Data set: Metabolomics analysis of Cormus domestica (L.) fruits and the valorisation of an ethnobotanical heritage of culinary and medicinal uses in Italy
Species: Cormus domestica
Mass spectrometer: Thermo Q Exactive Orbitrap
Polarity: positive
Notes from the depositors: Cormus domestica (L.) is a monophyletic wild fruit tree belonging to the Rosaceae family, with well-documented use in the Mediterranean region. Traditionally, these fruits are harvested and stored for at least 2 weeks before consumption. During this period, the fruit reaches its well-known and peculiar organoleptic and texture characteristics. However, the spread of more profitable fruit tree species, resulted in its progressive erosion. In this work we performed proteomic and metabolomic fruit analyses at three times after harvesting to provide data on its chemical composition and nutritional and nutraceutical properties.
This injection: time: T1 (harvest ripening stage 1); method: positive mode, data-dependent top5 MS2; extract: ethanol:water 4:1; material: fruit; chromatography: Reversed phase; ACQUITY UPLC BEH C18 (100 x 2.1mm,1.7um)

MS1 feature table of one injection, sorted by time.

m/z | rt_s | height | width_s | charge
327.1778 | 330 | 7.1e5 | 29 | -
260.1856 | 331 | 3.7e6 | 4 | 1
97.0647 | 331 | 1.4e6 | 7 | -
207.0988 | 331 | 1.3e6 | 11 | -
482.2595 | 331 | 1.3e6 | 3 | -
267.1590 | 331 | 1.1e6 | 4 | -
313.1621 | 332 | 6.6e6 | 4 | 1
232.1543 | 332 | 2.1e6 | 4 | -
215.1279 | 332 | 1.3e6 | 4 | -
289.1645 | 332 | 1.0e6 | 6 | -
123.0439 | 332 | 6.6e5 | 28 | -
253.0836 | 332 | 5.7e5 | 4 | -
185.1145 | 332 | 5.7e5 | 3 | -
191.0676 | 332 | 5.2e5 | 3 | -
281.1359 | 333 | 1.6e6 | 8 | 1
345.1519 | 334 | 3.3e6 | 4 | -
325.0574 | 334 | 1.4e6 | 4 | -
258.1699 | 334 | 1.1e6 | 4 | -
286.2013 | 334 | 1.0e6 | 3 | -
597.2306 | 334 | 5.6e5 | 6 | -
371.1675 | 334 | 5.7e6 | 3 | 1
599.1970 | 334 | 2.1e6 | 3 | -
143.0338 | 334 | 1.2e6 | 13 | -
621.1790 | 334 | 1.2e6 | 3 | -
325.1258 | 334 | 1.1e6 | 6 | -
135.1167 | 335 | 5.3e6 | 4 | 1
285.1675 | 335 | 7.3e5 | 4 | -
211.0938 | 336 | 3.0e6 | 5 | -
249.1096 | 336 | 2.7e6 | 4 | 1
271.1515 | 336 | 2.5e6 | 6 | 1
243.0758 | 336 | 1.8e6 | 3 | -
153.1273 | 336 | 1.7e6 | 7 | -
235.0939 | 336 | 1.5e6 | 5 | -
129.0909 | 336 | 1.2e6 | 5 | -
399.1988 | 336 | 9.9e5 | 11 | -
305.1359 | 336 | 7.3e5 | 5 | -
383.1675 | 336 | 7.2e5 | 9 | -
227.0443 | 336 | 5.8e5 | 3 | -
424.2779 | 337 | 1.2e6 | 3 | -
244.1543 | 337 | 5.5e5 | 5 | -
